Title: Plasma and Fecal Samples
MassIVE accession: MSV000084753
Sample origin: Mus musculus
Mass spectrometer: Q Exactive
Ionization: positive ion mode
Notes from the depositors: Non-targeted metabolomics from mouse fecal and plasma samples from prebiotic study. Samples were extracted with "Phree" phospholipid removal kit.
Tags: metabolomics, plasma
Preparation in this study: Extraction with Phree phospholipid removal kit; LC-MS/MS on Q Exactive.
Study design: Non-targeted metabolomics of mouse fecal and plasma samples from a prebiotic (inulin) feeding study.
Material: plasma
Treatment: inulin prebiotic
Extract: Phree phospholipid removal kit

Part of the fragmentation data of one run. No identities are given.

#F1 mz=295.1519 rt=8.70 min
89.0601=7.20 90.9772=82.62 151.0971=3.66 158.9642=43.33 193.1234=6.91 221.1171=8.06 226.9509=6.79 239.1279=4.02 277.2158=4.66 277.2641=2.99 278.2417=3.74 295.1517=100.00

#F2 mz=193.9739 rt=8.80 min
82.9339=3.48 88.9533=3.62 102.0224=3.29 107.9602=4.48 108.9614=22.85 111.9688=100.00 129.9791=43.24 130.0168=17.29 135.0445=20.94 141.9704=9.62 142.9783=6.28 151.0119=3.97 152.9493=14.61 152.9946=11.65 153.0273=37.87 169.0224=10.10 170.9592=10.63 170.9734=16.74 171.0381=44.24 181.0341=4.41

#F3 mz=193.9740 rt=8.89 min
88.9529=5.15 107.0493=3.49 107.9602=4.24 108.9612=23.68 111.9687=100.00 129.9791=42.14 130.0169=21.66 135.0443=19.74 141.9703=13.85 142.9782=5.78 143.9750=3.64 148.0273=7.43 149.0606=3.37 151.0119=4.72 152.9494=10.19 152.9948=10.31 153.0273=36.96 153.0907=5.45 169.0220=7.59 170.9592=12.89 170.9713=13.43 171.0378=41.06 181.0338=3.24

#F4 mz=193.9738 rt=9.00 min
87.0925=3.74 88.9530=4.75 102.0225=3.05 107.9605=6.04 108.9615=25.76 111.9687=100.00 129.9790=37.55 130.0168=15.49 135.0442=26.25 141.9707=8.28 148.0280=5.09 151.0121=5.89 152.9498=11.97 152.9953=6.18 153.0272=34.67 169.0227=5.13 170.9591=10.14 170.9735=14.33 171.0378=35.55

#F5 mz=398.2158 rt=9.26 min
81.0192=61.18 90.9775=8.15 94.0269=21.06 108.0428=5.72 116.0706=3.15 136.0738=7.84 150.0896=7.32 164.1049=7.69 165.1130=10.15 180.1002=6.84 192.1001=5.49 194.1155=13.50 210.1103=20.94 220.9350=4.40 236.1260=5.23 282.1324=5.68 288.9231=6.33 311.1893=5.75 329.1999=7.29 357.1495=3.09 380.3168=100.00 398.2147=3.08

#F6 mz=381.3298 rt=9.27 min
113.0171=1.19 129.0480=12.67 131.0274=2.02 145.0428=16.98 147.0221=1.86 223.9203=0.94 261.7369=0.90 313.7248=1.15 313.7562=1.48 347.2880=2.71 363.3189=6.11 365.2988=3.79 381.3295=100.00

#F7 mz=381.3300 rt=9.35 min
90.9773=0.73 101.0906=0.67 113.0172=0.88 119.0610=0.69 129.0482=10.77 131.0271=1.38 145.0430=14.36 147.0215=1.39 188.1697=0.66 293.1181=0.76 313.7626=0.86 343.0300=0.74 347.2874=2.05 363.3204=6.61 365.2997=3.74 381.3298=100.00

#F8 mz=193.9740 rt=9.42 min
82.9342=3.92 87.0924=4.03 107.9602=8.47 108.9612=34.16 111.9688=100.00 129.9791=43.75 130.0166=22.72 135.0441=38.33 141.9710=6.09 148.0271=4.77 151.0116=9.16 152.9503=14.31 153.0270=49.07 169.0227=7.26 170.9601=13.50 170.9736=10.00 171.0379=52.00 181.0339=6.55

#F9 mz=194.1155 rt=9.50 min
88.9530=3.16 102.0223=1.84 107.9601=3.50 108.9616=13.35 111.9688=44.38 112.0064=3.01 129.9791=19.56 130.0169=11.65 135.0444=13.16 141.9705=3.19 142.9784=2.22 149.0604=2.07 151.0117=5.44 152.9488=3.56 152.9946=4.56 153.0273=33.47 153.0907=2.10 169.0223=6.96 170.9598=3.74 170.9730=5.72 171.0380=36.33 194.1160=100.00

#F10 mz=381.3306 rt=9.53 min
113.0167=1.08 129.0481=11.01 131.0272=1.36 145.0428=15.04 147.0223=1.75 347.2872=2.39 358.1791=0.52 363.3192=6.02 365.2991=3.39 381.3298=100.00

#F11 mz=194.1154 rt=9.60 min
88.9529=3.02 107.9603=2.59 108.9615=15.19 111.9688=35.72 128.9823=1.99 129.9792=14.83 130.0167=11.13 135.0445=20.92 148.0147=2.12 148.0272=3.89 149.0599=2.37 151.0114=4.16 152.9508=3.19 152.9952=4.82 153.0274=39.65 169.0216=5.80 170.9597=3.70 170.9727=5.69 171.0381=36.38 173.8837=2.49 194.1160=100.00

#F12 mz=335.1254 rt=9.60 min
81.0706=7.79 252.7845=5.87 267.1051=6.66 313.7452=8.36 335.1248=100.00

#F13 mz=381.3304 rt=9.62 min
90.9773=0.54 113.0168=1.14 129.0481=11.38 131.0270=2.53 145.0430=15.81 147.0219=1.21 345.2756=0.62 347.2874=2.43 363.3186=5.15 365.2985=3.50 381.3297=100.00

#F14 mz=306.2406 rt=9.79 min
90.9773=14.40 113.8785=5.93 120.9758=5.95 260.9156=5.45 265.0697=8.70 306.2408=100.00

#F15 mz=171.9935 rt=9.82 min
109.1016=27.39 130.9665=4.23 148.9772=100.00 155.1069=3.73 171.9932=14.48

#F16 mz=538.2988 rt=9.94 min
95.0474=5.96 123.0424=8.25 138.0653=3.94 151.0731=30.59 152.0808=19.54 153.0528=7.75 154.0610=3.61 165.0895=8.27 166.0967=4.07 184.0711=8.86 198.0877=3.43 266.1490=19.78 280.1644=25.17 295.1525=10.82 298.1402=5.38 309.1671=100.00 312.1546=7.78 409.2187=4.37 410.2279=3.72 439.2316=8.51 481.2772=3.45

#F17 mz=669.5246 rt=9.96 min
213.0076=5.22 214.9865=7.24 229.0017=15.84 232.9968=3.04 329.1176=3.60 339.2282=70.41 399.1974=4.37 415.2248=4.57 507.4164=86.62 567.3840=4.28 583.4155=4.68 601.4857=3.31 651.5127=8.56 653.4965=8.36 669.5239=100.00

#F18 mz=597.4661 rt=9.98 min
209.0471=3.63 343.1688=9.66 507.4164=100.00 511.3564=3.10 581.4344=10.03 597.4665=38.84

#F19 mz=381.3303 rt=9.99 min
95.0167=0.57 113.0170=0.92 129.0481=11.98 131.0272=2.06 145.0429=16.00 147.0216=1.15 345.2722=0.64 347.2880=2.57 363.3193=7.30 365.2982=3.90 381.3300=100.00

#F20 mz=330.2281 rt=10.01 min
137.0084=3.31 153.0034=21.28 155.0191=19.27 171.0140=100.00 194.0299=4.26 221.1023=8.48 223.1181=9.91 239.1129=39.36 289.2012=3.50 307.2119=26.03

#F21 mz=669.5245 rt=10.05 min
197.0123=3.29 213.0072=3.38 214.9858=8.01 229.0016=17.21 230.9815=2.47 329.1183=3.58 339.2284=75.49 399.1964=4.78 415.2266=4.43 507.4164=76.56 567.3849=5.81 583.4149=6.34 601.4861=2.59 651.5116=7.36 653.4910=10.33 669.5237=100.00

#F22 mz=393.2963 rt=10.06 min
77.9035=2.35 88.0401=4.81 88.1180=2.37 109.0815=2.22 149.0238=5.15 199.1340=2.74 262.1780=7.77 263.1802=16.06 281.1732=4.60 313.7177=2.94 328.3955=2.58 393.2975=100.00

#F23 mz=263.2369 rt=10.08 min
81.0705=24.61 83.0862=17.02 85.1021=5.07 91.0546=8.75 93.0704=15.34 95.0495=6.72 95.0859=37.43 97.1015=10.61 105.0702=11.15 107.0859=14.51 109.1015=21.18 119.0857=16.22 121.1015=23.51 123.1171=20.21 133.1018=24.62 135.1172=18.44 137.0964=9.74 137.1325=5.72 147.1169=18.84 149.1326=12.63 151.1126=6.61 161.1326=21.20 163.1483=17.87 175.1486=19.37 245.2262=57.81 263.2361=100.00

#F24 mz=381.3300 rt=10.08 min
81.0192=1.56 94.0269=0.57 95.0164=0.71 113.0170=1.02 129.0481=12.48 131.0274=2.28 145.0429=16.83 147.0224=0.95 250.1783=0.57 251.1813=1.12 347.2876=2.05 363.3197=7.48 365.2984=3.45 381.3300=100.00

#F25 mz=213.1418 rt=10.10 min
88.0764=1.31 113.0169=1.29 129.0481=17.68 131.0273=4.59 145.0429=28.56 147.0217=2.41 179.1000=6.03 195.1313=17.69 197.1105=9.00 213.1418=100.00

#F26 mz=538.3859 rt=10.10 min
177.1149=4.13 216.1381=10.20 217.1339=4.18 218.1536=9.08 234.1491=5.51 243.1490=8.81 244.1338=3.79 245.1648=62.26 261.1598=21.95 262.1440=11.10 271.1446=6.47 273.1594=7.47 289.1543=26.39 290.1385=34.25 291.1703=8.57 307.1622=3.69 317.1494=100.00 319.2366=5.62 335.1597=57.42 347.2326=14.27 391.2223=17.15 403.2954=33.23 447.2846=10.14

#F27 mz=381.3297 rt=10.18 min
77.0061=0.50 81.0191=2.55 94.0269=1.59 95.0165=0.62 113.0171=1.09 129.0481=11.16 131.0272=2.22 145.0430=14.55 147.0225=1.01 150.0890=0.55 193.1437=0.66 222.1467=1.54 223.1505=1.68 345.2728=0.61 347.2875=2.25 363.3195=6.91 365.2990=3.72 381.3298=100.00

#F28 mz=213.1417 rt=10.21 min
88.0762=1.29 113.0168=1.59 129.0481=15.98 131.0273=4.92 145.0429=28.54 147.0221=2.44 179.0999=6.12 195.0944=0.96 195.1314=17.40 197.1106=7.76 213.1419=100.00

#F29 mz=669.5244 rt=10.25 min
213.0067=4.56 214.9862=6.92 229.0013=16.54 232.9969=2.77 247.0123=3.18 283.2643=2.72 339.2282=73.00 399.1965=3.10 415.2269=4.43 507.4162=89.40 567.3862=3.83 583.4093=6.15 601.4861=3.10 651.5136=8.10 653.4914=7.82 669.5237=100.00

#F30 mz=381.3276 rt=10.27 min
113.0172=1.20 129.0481=12.63 131.0273=2.04 145.0429=14.53 147.0220=0.99 345.2744=0.68 347.2882=2.35 363.3195=6.02 365.2977=3.21 381.3297=100.00

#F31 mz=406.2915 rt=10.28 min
81.0192=34.55 94.0269=21.37 108.0425=7.61 109.1019=3.72 121.0334=3.43 122.0578=3.96 127.1121=5.96 136.0739=6.80 150.0888=6.88 164.1046=7.65 178.1204=5.36 192.1352=5.37 206.1521=10.88 221.1746=8.86 222.1469=4.38 248.1618=5.56 250.1777=100.00 260.1978=10.66 261.0482=3.69 261.2070=13.87 262.1784=10.04 276.1924=6.32 296.8605=4.47 306.2033=5.32 329.0161=8.60 360.3244=33.37

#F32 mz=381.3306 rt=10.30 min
95.0161=0.58 109.1015=0.51 113.0170=1.22 129.0480=11.69 131.0274=1.84 145.0429=15.05 147.0223=0.92 345.2722=0.54 347.2881=2.33 363.3193=7.37 365.2984=3.41 381.3297=100.00

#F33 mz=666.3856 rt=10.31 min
137.0090=3.42 151.0733=4.01 153.0033=17.99 155.0191=23.29 158.9649=4.97 171.0141=100.00 194.0301=6.02 226.9516=6.05 266.1486=4.91 295.1520=10.30 309.1664=4.53 311.2941=4.09 391.3064=20.30 407.2410=49.80 407.2966=5.11 423.2334=3.62 567.3099=3.30 643.5873=15.99

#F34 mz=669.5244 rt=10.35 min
213.0064=3.75 214.9859=6.49 229.0015=15.25 232.9954=2.74 247.0124=2.79 329.1170=3.07 339.2283=70.85 399.1952=3.45 415.2266=4.50 507.4164=78.96 567.3839=4.66 583.4152=6.06 601.4888=2.50 637.4607=2.93 651.5116=8.81 653.4941=9.10 669.5237=100.00

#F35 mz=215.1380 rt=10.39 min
115.0127=1.19 133.0230=6.91 147.0386=28.03 149.0177=1.83 192.0190=3.04 199.1063=12.02 215.1380=100.00

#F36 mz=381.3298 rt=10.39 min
95.0162=0.52 113.0169=1.00 129.0481=12.40 131.0273=2.63 145.0429=14.99 147.0224=1.16 184.8891=1.66 347.2883=2.47 363.3189=7.01 365.2988=3.54 381.3297=100.00

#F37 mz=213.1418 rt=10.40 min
113.0169=1.93 129.0480=17.42 131.0273=4.85 145.0429=29.76 147.0222=2.17 179.0999=5.25 195.1313=17.61 197.1104=9.20 213.1418=100.00

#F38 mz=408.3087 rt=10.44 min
81.0191=87.11 94.0269=35.57 95.0346=4.31 108.0423=8.46 122.0579=7.48 136.0735=10.44 137.0811=3.46 150.0891=14.59 164.1046=15.86 178.1203=16.53 192.1360=12.54 206.1516=14.43 220.1671=4.45 221.1751=37.74 236.1623=5.11 248.1621=7.76 250.1778=100.00 266.1727=30.22 362.3022=3.48 406.2933=5.36

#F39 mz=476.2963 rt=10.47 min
81.0191=78.66 89.0603=4.91 90.9772=49.12 94.0269=30.69 95.0346=3.10 108.0424=8.41 122.0579=6.19 133.0861=3.19 136.0734=8.98 150.0891=14.95 164.1046=14.73 178.1203=15.33 192.1359=11.52 206.1161=3.20 206.1516=17.42 220.1673=8.69 221.1751=52.20 222.1829=3.74 236.1621=18.02 248.1622=7.66 250.1778=100.00 266.1727=23.93 362.3027=9.63

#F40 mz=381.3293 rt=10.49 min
90.9772=0.98 113.0169=0.86 129.0482=11.05 131.0273=1.53 145.0428=15.98 147.0222=0.95 171.1496=0.65 184.8890=1.80 347.2870=1.99 363.3196=6.37 365.2984=3.16 381.3297=100.00

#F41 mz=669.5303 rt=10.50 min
213.0067=4.56 214.9859=6.70 229.0017=14.76 232.9966=2.78 247.0127=3.43 329.1171=3.53 339.2284=69.38 399.1943=4.25 415.2260=4.25 507.4164=79.20 567.3839=4.37 583.4144=5.90 637.4611=2.75 651.5143=8.04 653.4934=8.66 669.5240=100.00

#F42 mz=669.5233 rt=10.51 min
197.0126=2.47 213.0067=3.57 214.9860=9.06 229.0016=16.46 247.0123=3.61 329.1151=2.83 339.2285=71.29 399.1977=2.60 415.2264=4.20 507.4166=82.47 567.3818=5.04 583.4133=8.12 601.4865=3.48 637.4605=3.11 651.5137=8.29 653.4964=6.99 669.5240=100.00

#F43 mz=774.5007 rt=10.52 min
99.0446=16.89 171.0652=12.08 183.0652=8.08 227.0707=6.13 241.0858=21.51 269.0807=39.92 287.0920=9.95 303.1225=7.64 313.1071=11.38 315.0871=8.72 331.1177=39.84 343.1535=7.58 359.1127=29.22 371.1500=6.20 377.1235=21.70 387.1804=8.77 395.1335=11.72 405.1182=10.83 405.1910=11.94 423.1287=100.00 433.1861=31.23 451.1971=6.17 479.1911=25.00 479.2639=7.45 507.2596=12.45 553.2648=12.87 581.3311=6.00 609.3263=8.40

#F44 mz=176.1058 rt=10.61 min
82.0532=7.21 93.0452=3.81 94.0531=13.53 95.0609=3.77 108.0686=4.48 134.0714=42.55 135.0792=100.00 153.0897=4.08 176.1058=44.09

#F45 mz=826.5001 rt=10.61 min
88.9979=10.88 162.9073=2.11 329.2427=51.81 432.1914=21.66 450.2014=5.83 456.1914=3.09 473.2185=2.13 476.2182=3.61 753.4711=5.01 826.5001=100.00

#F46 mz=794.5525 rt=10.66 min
85.0766=40.21 176.1069=26.03 257.1650=22.39 296.1643=24.89 323.1762=21.83 324.1596=37.92 325.1913=19.98 342.1699=17.44 351.1703=27.93 353.1858=42.16 369.1808=57.62 371.1964=44.24 389.2076=13.79 397.1759=63.82 399.1910=27.51 415.1867=44.97 425.1703=17.07 443.1815=100.00 445.2698=34.64 461.1919=49.07 471.2488=20.29 473.2645=18.80 517.2550=43.53 529.3276=56.45 545.3237=13.55 573.3169=47.02 659.4641=21.57 675.4601=19.02

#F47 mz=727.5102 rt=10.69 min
207.0653=7.58 242.1179=11.19 256.1333=33.84 257.1172=10.01 258.1491=13.99 260.1281=15.32 274.1438=11.06 284.1282=100.00 286.1438=59.08 302.1387=68.26 304.1543=13.00 312.1231=28.27 314.1388=23.03 330.1337=81.49 332.1491=23.50 348.1443=46.39 358.1296=21.96 358.2006=24.91 366.1551=8.50 376.1392=59.81 386.1963=35.79 394.1500=72.22 404.2069=35.72 432.2015=9.44 450.2125=41.06 460.2696=22.25 506.2759=33.96 636.4105=9.05

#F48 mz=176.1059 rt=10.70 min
82.0531=7.24 93.0452=3.79 94.0530=13.51 95.0609=3.69 108.0686=4.49 134.0714=41.99 135.0791=100.00 153.0896=4.28 176.1057=45.04

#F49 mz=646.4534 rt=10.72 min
147.0802=5.54 161.0597=25.29 175.0755=29.39 193.0863=8.20 203.0704=71.39 205.0862=7.35 221.0809=39.50 223.0968=5.04 231.0651=12.54 233.1534=6.32 249.0759=25.37 249.1481=22.83 263.1276=9.69 267.0862=8.73 277.0746=6.03 277.1435=100.00 295.0815=16.14 295.1530=7.25 305.1382=45.48 313.0917=9.57 323.1487=17.36 351.1485=4.78 351.2163=26.54 369.1547=9.93 379.2114=82.96 425.2170=9.59 425.2892=22.60 453.2844=15.99

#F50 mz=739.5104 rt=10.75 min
99.0921=15.98 219.0652=71.48 242.1538=13.05 268.1331=51.07 269.1174=15.15 270.1488=34.72 275.1276=27.29 280.1330=11.70 286.1436=12.48 296.1280=100.00 298.1436=97.61 314.1385=60.69 316.1541=19.85 324.1229=23.06 326.1382=19.68 342.1337=71.92 344.1491=88.96 360.1442=49.93 370.2008=32.81 388.1390=56.20 398.1962=40.77 406.1497=92.09 416.2068=45.34 444.2018=15.36 462.2123=52.59 472.2693=37.35 518.2758=33.67 648.4106=13.77

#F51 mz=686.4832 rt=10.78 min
187.0755=27.69 191.0701=11.92 215.0703=70.07 217.0863=13.01 219.0654=14.86 233.0808=34.30 235.0968=13.28 243.0651=24.15 261.0759=31.86 261.1486=16.32 263.0914=21.72 275.1276=15.14 279.0862=17.64 289.0719=11.76 289.1433=73.14 307.0811=30.05 307.1539=10.31 317.1384=72.02 325.0917=23.28 335.1488=28.86 363.1469=9.36 363.2166=42.31 381.1544=25.59 391.2116=100.00 437.2169=24.15 437.2892=14.07 465.2846=22.51 567.3535=12.35
